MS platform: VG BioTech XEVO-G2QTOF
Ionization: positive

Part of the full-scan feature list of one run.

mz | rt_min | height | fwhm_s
101.070 | 10.21 | 1.6e2 | 4
147.077 | 10.22 | 1.6e2 | 2
102.033 | 10.22 | 1.5e2 | 2
182.962 | 10.22 | 1.3e2 | 2
284.912 | 10.22 | 2.4e2 | 2
160.097 | 10.22 | 2.2e2 | 6
147.933 | 10.23 | 1.5e2 | 2
223.985 | 10.24 | 2.6e2 | 1
148.058 | 10.24 | 2.0e2 | 4
255.230 | 10.24 | 1.5e2 | 2
251.136 | 10.24 | 1.5e2 | 5
132.532 | 10.24 | 1.2e2 | 2
381.087 | 10.24 | 1.5e2 | 1
91.501 | 10.25 | 2.9e2 | 2
169.083 | 10.25 | 1.6e2 | 1
224.169 | 10.25 | 2.4e2 | 3
223.989 | 10.25 | 1.9e2 | 3
113.518 | 10.25 | 1.2e2 | 3
128.106 | 10.26 | 3.5e2 | 6
91.504 | 10.29 | 3.0e2 | 3
140.993 | 10.29 | 2.2e2 | 5
109.522 | 10.29 | 1.2e2 | 5
163.040 | 10.29 | 1.9e2 | 4
195.995 | 10.29 | 1.2e2 | 7
268.084 | 10.29 | 1.2e2 | 2
160.984 | 10.30 | 1.4e2 | 3
224.163 | 10.31 | 3.9e2 | 3
188.954 | 10.31 | 1.8e2 | 1
268.078 | 10.31 | 1.6e2 | 1
279.227 | 10.31 | 1.3e2 | 1
91.500 | 10.31 | 1.3e2 | 1
284.910 | 10.31 | 1.3e2 | 2
381.076 | 10.32 | 2.0e2 | 3
85.076 | 10.32 | 1.5e2 | 5
113.019 | 10.32 | 2.4e2 | 3
182.962 | 10.32 | 1.5e2 | 2
281.254 | 10.32 | 1.4e2 | 2
130.051 | 10.33 | 2.5e2 | 7
171.145 | 10.33 | 1.7e2 | 1
110.018 | 10.33 | 1.5e2 | 2
91.504 | 10.33 | 3.0e2 | 1
94.046 | 10.33 | 2.0e2 | 2
224.168 | 10.33 | 2.7e2 | 2
297.246 | 10.33 | 1.4e2 | 3
321.218 | 10.33 | 1.2e2 | 4
267.270 | 10.34 | 1.6e2 | 2
255.234 | 10.34 | 1.5e2 | 3
163.039 | 10.34 | 3.3e2 | 3
99.511 | 10.34 | 1.2e2 | 2
137.966 | 10.34 | 1.2e2 | 2
139.988 | 10.34 | 4.2e2 | 8
110.021 | 10.35 | 2.0e2 | 3
94.043 | 10.35 | 1.5e2 | 3
156.991 | 10.36 | 2.2e2 | 3
91.502 | 10.36 | 2.2e2 | 2
176.090 | 10.36 | 2.0e2 | 6
130.046 | 10.36 | 2.0e2 | 2
102.128 | 10.37 | 1.4e2 | 2
132.534 | 10.37 | 1.4e2 | 2
224.168 | 10.38 | 2.8e2 | 4
139.991 | 10.38 | 2.2e2 | 2
182.959 | 10.38 | 1.7e2 | 1
188.957 | 10.38 | 1.2e2 | 4
195.990 | 10.38 | 1.2e2 | 5
156.988 | 10.38 | 2.4e2 | 1
381.077 | 10.38 | 2.0e2 | 1
94.045 | 10.39 | 2.2e2 | 1
284.909 | 10.40 | 2.2e2 | 2
151.036 | 10.40 | 1.6e2 | 4
99.512 | 10.40 | 1.3e2 | 2
186.981 | 10.40 | 3.5e2 | 7
141.984 | 10.40 | 2.0e2 | 6
142.086 | 10.40 | 1.3e2 | 1
110.017 | 10.40 | 1.2e2 | 3
160.096 | 10.41 | 1.7e2 | 6
256.920 | 10.42 | 1.6e2 | 2
381.086 | 10.42 | 1.5e2 | 2
284.263 | 10.42 | 1.3e2 | 2
354.929 | 10.42 | 1.2e2 | 4
131.534 | 10.42 | 2.7e2 | 5
148.059 | 10.43 | 2.1e2 | 3
140.996 | 10.43 | 1.3e2 | 3
91.501 | 10.46 | 2.0e2 | 2
156.988 | 10.46 | 1.8e2 | 5
114.016 | 10.46 | 1.6e2 | 2
101.071 | 10.46 | 1.3e2 | 3
132.532 | 10.46 | 1.2e2 | 4
113.017 | 10.46 | 3.2e2 | 4
281.247 | 10.46 | 1.9e2 | 4
297.241 | 10.46 | 1.2e2 | 4
182.961 | 10.47 | 2.5e2 | 7
301.216 | 10.47 | 2.4e2 | 3
147.076 | 10.47 | 1.8e2 | 3
85.078 | 10.47 | 1.2e2 | 2
255.233 | 10.47 | 1.4e2 | 2
173.132 | 10.48 | 3.4e2 | 5
169.086 | 10.48 | 1.6e2 | 3
110.020 | 10.48 | 2.0e2 | 5
156.992 | 10.48 | 1.8e2 | 3
147.930 | 10.49 | 1.6e2 | 2
140.993 | 10.49 | 1.5e2 | 2
113.017 | 10.49 | 3.7e2 | 2
130.050 | 10.49 | 3.5e2 | 7
255.215 | 10.49 | 2.4e2 | 2
149.930 | 10.49 | 1.5e2 | 2
195.992 | 10.50 | 1.3e2 | 2
101.072 | 10.50 | 1.7e2 | 1
267.269 | 10.50 | 1.5e2 | 2
91.504 | 10.51 | 3.6e2 | 2
279.233 | 10.51 | 1.4e2 | 3
163.041 | 10.51 | 2.5e2 | 3
182.965 | 10.51 | 2.0e2 | 2
178.992 | 10.51 | 1.5e2 | 2
158.959 | 10.52 | 1.2e2 | 4
163.038 | 10.52 | 3.2e2 | 6
188.959 | 10.52 | 1.7e2 | 1
267.272 | 10.52 | 1.3e2 | 1
284.913 | 10.53 | 1.3e2 | 3
182.960 | 10.54 | 2.2e2 | 2
355.104 | 10.56 | 1.8e2 | 2
281.250 | 10.56 | 1.3e2 | 2
223.991 | 10.56 | 2.2e2 | 2
255.233 | 10.56 | 1.5e2 | 2
101.070 | 10.56 | 1.3e2 | 2
284.268 | 10.57 | 2.0e2 | 2
353.081 | 10.57 | 1.4e2 | 2
143.958 | 10.57 | 1.4e2 | 1
113.518 | 10.57 | 1.3e2 | 1
147.931 | 10.57 | 1.2e2 | 1
186.984 | 10.58 | 3.4e2 | 2
156.988 | 10.58 | 1.8e2 | 2
224.162 | 10.58 | 2.2e2 | 1
140.995 | 10.58 | 1.7e2 | 5
171.146 | 10.58 | 1.5e2 | 6
114.015 | 10.59 | 1.3e2 | 3
91.500 | 10.59 | 1.9e2 | 5
178.992 | 10.59 | 1.2e2 | 3
286.907 | 10.60 | 1.8e2 | 2
182.955 | 10.60 | 1.5e2 | 1
160.983 | 10.60 | 1.2e2 | 3
284.909 | 10.61 | 1.9e2 | 4
223.988 | 10.63 | 3.6e2 | 3
195.993 | 10.63 | 1.6e2 | 4
267.271 | 10.64 | 2.1e2 | 4
101.071 | 10.64 | 2.0e2 | 3
182.962 | 10.64 | 1.9e2 | 3
112.521 | 10.65 | 2.6e2 | 3
147.932 | 10.65 | 1.8e2 | 1
190.958 | 10.65 | 1.4e2 | 6
256.917 | 10.65 | 1.3e2 | 3
153.140 | 10.65 | 1.3e2 | 2
267.266 | 10.66 | 2.3e2 | 2
128.111 | 10.66 | 1.4e2 | 1
223.985 | 10.67 | 3.0e2 | 1
224.165 | 10.67 | 2.7e2 | 5
158.965 | 10.67 | 1.2e2 | 2
224.161 | 10.67 | 2.1e2 | 2
255.230 | 10.67 | 1.8e2 | 5
131.533 | 10.68 | 3.3e2 | 2
185.116 | 10.68 | 1.2e2 | 2
140.995 | 10.68 | 2.4e2 | 2
141.984 | 10.68 | 2.2e2 | 2
128.106 | 10.68 | 2.7e2 | 1
156.991 | 10.68 | 2.0e2 | 2
113.017 | 10.70 | 3.7e2 | 6
160.094 | 10.70 | 1.9e2 | 2
160.982 | 10.70 | 1.6e2 | 1
149.022 | 10.70 | 1.3e2 | 1
188.959 | 10.70 | 1.2e2 | 1
186.984 | 10.70 | 3.6e2 | 5
281.253 | 10.70 | 1.3e2 | 2
149.929 | 10.70 | 1.2e2 | 3
284.909 | 10.71 | 2.7e2 | 5
130.051 | 10.71 | 1.7e2 | 5
158.959 | 10.72 | 1.2e2 | 2
186.980 | 10.72 | 3.9e2 | 7
132.532 | 10.72 | 2.4e2 | 1
267.272 | 10.72 | 2.4e2 | 2
200.129 | 10.72 | 1.3e2 | 3
171.150 | 10.73 | 1.8e2 | 4
165.987 | 10.73 | 1.5e2 | 2
85.076 | 10.73 | 2.0e2 | 5
190.957 | 10.73 | 1.9e2 | 1
188.957 | 10.74 | 2.5e2 | 2
114.016 | 10.74 | 1.5e2 | 1
128.106 | 10.74 | 2.7e2 | 2
140.993 | 10.74 | 2.3e2 | 2
174.959 | 10.74 | 1.4e2 | 1
99.511 | 10.74 | 1.3e2 | 2
153.133 | 10.74 | 1.3e2 | 2
109.521 | 10.75 | 1.5e2 | 3
354.410 | 10.75 | 1.8e2 | 2
141.985 | 10.76 | 1.8e2 | 5
112.519 | 10.76 | 3.7e2 | 3
131.533 | 10.76 | 3.2e2 | 5
224.169 | 10.76 | 2.8e2 | 5
141.980 | 10.76 | 1.3e2 | 4
91.502 | 10.78 | 3.5e2 | 5
128.110 | 10.78 | 2.7e2 | 3
190.956 | 10.78 | 1.5e2 | 3
182.961 | 10.78 | 1.4e2 | 2
281.248 | 10.78 | 1.2e2 | 5
90.509 | 10.80 | 3.1e2 | 4
255.230 | 10.80 | 2.8e2 | 3
110.019 | 10.80 | 2.5e2 | 3
85.076 | 10.81 | 1.3e2 | 3
608.270 | 10.81 | 3.7e2 | 3
524.367 | 10.82 | 1.7e2 | 1
200.133 | 10.83 | 1.2e2 | 2
213.224 | 10.83 | 1.4e2 | 1
171.148 | 10.84 | 2.0e2 | 3
363.311 | 10.84 | 1.5e2 | 3
279.095 | 10.85 | 1.9e2 | 2
658.512 | 10.85 | 1.5e2 | 3
143.127 | 10.85 | 1.3e2 | 2
449.104 | 10.85 | 1.3e2 | 1
275.258 | 10.85 | 2.4e2 | 3
297.248 | 10.86 | 4.2e2 | 3
381.079 | 10.86 | 4.0e2 | 5
227.199 | 10.86 | 2.1e2 | 4
570.467 | 10.86 | 1.9e2 | 4
616.417 | 10.86 | 1.8e2 | 3
509.409 | 10.87 | 2.2e2 | 1
299.258 | 10.87 | 2.0e2 | 3
163.038 | 10.87 | 1.7e2 | 2
315.189 | 10.87 | 1.5e2 | 3
251.045 | 10.87 | 1.5e2 | 4
239.236 | 10.87 | 1.4e2 | 3
449.112 | 10.87 | 1.3e2 | 10
510.441 | 10.87 | 1.3e2 | 4
109.520 | 10.88 | 3.5e2 | 2
171.151 | 10.88 | 3.4e2 | 2
184.134 | 10.88 | 2.9e2 | 7
570.454 | 10.88 | 2.5e2 | 13
639.169 | 10.88 | 1.5e2 | 6
237.223 | 10.88 | 1.3e2 | 7
422.376 | 10.88 | 1.3e2 | 4
269.276 | 10.88 | 1.2e2 | 3
253.221 | 10.88 | 1.2e2 | 4
445.121 | 10.89 | 2.0e2 | 2
111.113 | 10.89 | 1.4e2 | 4
377.331 | 10.89 | 5.0e2 | 9
263.237 | 10.89 | 4.4e2 | 8
547.362 | 10.89 | 2.8e2 | 9
109.103 | 10.89 | 1.8e2 | 9
170.097 | 10.89 | 1.2e2 | 5
503.337 | 10.90 | 4.9e2 | 6
421.354 | 10.90 | 4.4e2 | 5
282.250 | 10.90 | 2.8e2 | 4
223.989 | 10.90 | 2.2e2 | 10
245.224 | 10.90 | 1.7e2 | 3
525.217 | 10.90 | 1.6e2 | 6
724.463 | 10.90 | 1.6e2 | 2
571.460 | 10.90 | 1.5e2 | 7
373.253 | 10.90 | 1.5e2 | 8
115.075 | 10.90 | 1.3e2 | 3
438.382 | 10.91 | 4.8e2 | 3
265.252 | 10.91 | 3.9e2 | 9
282.283 | 10.91 | 2.6e2 | 2
459.295 | 10.91 | 2.4e2 | 7
373.267 | 10.91 | 2.3e2 | 3
391.287 | 10.91 | 2.2e2 | 5
422.382 | 10.91 | 2.1e2 | 3
123.116 | 10.91 | 2.0e2 | 6
213.221 | 10.91 | 1.6e2 | 7
466.408 | 10.91 | 1.5e2 | 7
465.366 | 10.91 | 1.4e2 | 2
767.490 | 10.91 | 1.2e2 | 10
526.434 | 10.92 | 3.1e2 | 6
97.101 | 10.92 | 1.8e2 | 4
382.244 | 10.92 | 1.7e2 | 11
483.405 | 10.92 | 1.6e2 | 5
614.475 | 10.92 | 1.3e2 | 5
633.417 | 10.93 | 3.3e2 | 6
299.202 | 10.93 | 2.3e2 | 4
285.277 | 10.93 | 2.0e2 | 7
507.212 | 10.93 | 1.2e2 | 6
459.315 | 10.96 | 3.3e2 | 8
268.080 | 10.96 | 3.3e2 | 4
383.260 | 10.96 | 2.3e2 | 4
618.425 | 10.96 | 2.2e2 | 4
279.160 | 10.96 | 2.0e2 | 6
591.387 | 10.96 | 2.0e2 | 5
482.396 | 10.96 | 1.9e2 | 9
136.022 | 10.96 | 1.8e2 | 14
378.333 | 10.96 | 1.3e2 | 11
509.401 | 10.96 | 1.3e2 | 7
635.436 | 10.96 | 1.2e2 | 8
377.318 | 10.97 | 3.8e2 | 10
503.331 | 10.97 | 3.5e2 | 9
381.239 | 10.97 | 3.5e2 | 7
153.128 | 10.97 | 3.3e2 | 10
617.410 | 10.97 | 3.3e2 | 4
235.136 | 10.97 | 2.7e2 | 5
163.111 | 10.97 | 2.3e2 | 7
615.389 | 10.97 | 2.2e2 | 13
137.131 | 10.97 | 1.7e2 | 10
417.280 | 10.97 | 1.5e2 | 8
114.091 | 10.97 | 1.5e2 | 8
371.253 | 10.98 | 4.5e2 | 3
415.281 | 10.98 | 3.9e2 | 4
321.213 | 10.98 | 2.3e2 | 5
241.216 | 10.98 | 2.0e2 | 6
394.351 | 10.98 | 1.8e2 | 9
102.074 | 10.98 | 1.6e2 | 12
422.390 | 10.98 | 1.5e2 | 8
378.353 | 10.98 | 1.5e2 | 9
89.506 | 10.98 | 1.5e2 | 11
129.112 | 10.98 | 1.4e2 | 6
125.096 | 10.98 | 1.3e2 | 15
110.020 | 10.99 | 4.7e2 | 11
333.299 | 10.99 | 3.6e2 | 13
415.288 | 10.99 | 3.3e2 | 13
279.089 | 10.99 | 2.1e2 | 5
549.185 | 10.99 | 1.9e2 | 5
305.251 | 10.99 | 1.6e2 | 7
199.206 | 10.99 | 1.5e2 | 5
635.407 | 11.00 | 2.2e2 | 9
282.254 | 11.00 | 1.9e2 | 8
182.983 | 11.00 | 1.7e2 | 6
158.120 | 11.00 | 1.6e2 | 11
109.522 | 11.00 | 1.5e2 | 10
469.251 | 11.00 | 1.4e2 | 15
343.229 | 11.02 | 2.1e2 | 6
381.244 | 11.02 | 1.7e2 | 14
635.418 | 11.02 | 1.7e2 | 10
289.180 | 11.02 | 1.6e2 | 13
421.330 | 11.02 | 1.2e2 | 6
295.227 | 11.03 | 3.2e2 | 14
100.075 | 11.03 | 2.9e2 | 12
245.114 | 11.03 | 1.8e2 | 9
151.096 | 11.03 | 1.7e2 | 10
354.408 | 11.03 | 1.5e2 | 10
421.360 | 11.03 | 1.2e2 | 7
254.156 | 11.04 | 2.3e2 | 16
611.299 | 11.04 | 1.6e2 | 10
202.173 | 11.04 | 1.4e2 | 9
315.253 | 11.06 | 3.0e2 | 8
187.127 | 11.06 | 2.7e2 | 8
198.148 | 11.06 | 2.5e2 | 24
268.269 | 11.06 | 2.4e2 | 7
293.210 | 11.06 | 2.2e2 | 13
236.142 | 11.06 | 2.2e2 | 13
226.176 | 11.06 | 2.0e2 | 4
279.229 | 11.06 | 1.6e2 | 10
353.202 | 11.06 | 1.5e2 | 9
279.238 | 11.06 | 1.5e2 | 9
171.149 | 11.10 | 4.6e2 | 28
124.085 | 11.10 | 4.2e2 | 18
142.096 | 11.10 | 3.3e2 | 8
637.262 | 11.10 | 2.9e2 | 5
609.291 | 11.10 | 2.3e2 | 10
235.175 | 11.10 | 2.1e2 | 13
189.957 | 11.10 | 1.3e2 | 11
129.105 | 11.10 | 1.2e2 | 13
169.085 | 11.13 | 2.0e2 | 21
354.417 | 11.13 | 1.5e2 | 24
354.397 | 11.13 | 1.2e2 | 6
235.185 | 11.14 | 2.5e2 | 13
268.080 | 11.14 | 2.0e2 | 12
158.113 | 11.16 | 1.9e2 | 3
158.155 | 11.16 | 1.3e2 | 10
146.980 | 11.17 | 4.1e2 | 14
184.986 | 11.17 | 2.2e2 | 12
641.250 | 11.17 | 2.0e2 | 4
504.288 | 11.17 | 1.6e2 | 10
102.091 | 11.17 | 1.2e2 | 16
631.227 | 11.19 | 2.2e2 | 6
136.017 | 11.19 | 1.2e2 | 9
182.191 | 11.22 | 1.7e2 | 7
158.118 | 11.24 | 3.8e2 | 8
226.176 | 11.24 | 2.7e2 | 11
186.984 | 11.24 | 1.9e2 | 8
622.262 | 11.24 | 1.4e2 | 4
143.125 | 11.25 | 4.6e2 | 8
532.321 | 11.25 | 1.8e2 | 13
585.266 | 11.25 | 1.8e2 | 3
353.200 | 11.25 | 1.5e2 | 13
189.960 | 11.25 | 1.2e2 | 9
153.137 | 11.26 | 4.6e2 | 5
621.282 | 11.26 | 3.4e2 | 12
251.185 | 11.26 | 2.2e2 | 10
281.244 | 11.26 | 2.1e2 | 7
200.165 | 11.28 | 4.9e2 | 17
347.184 | 11.28 | 1.6e2 | 8
289.136 | 11.29 | 3.0e2 | 7
829.478 | 11.29 | 2.0e2 | 6
140.104 | 11.29 | 1.8e2 | 11
191.959 | 11.29 | 1.6e2 | 5
240.157 | 11.30 | 4.5e2 | 10
143.129 | 11.30 | 4.4e2 | 6
86.078 | 11.30 | 1.4e2 | 4
130.160 | 11.31 | 2.7e2 | 33
70.068 | 11.31 | 1.6e2 | 8
181.126 | 11.31 | 1.6e2 | 16
509.220 | 11.32 | 1.3e2 | 13
202.181 | 11.35 | 4.5e2 | 7
335.198 | 11.35 | 2.5e2 | 9
254.149 | 11.35 | 2.4e2 | 12
102.072 | 11.35 | 1.4e2 | 6
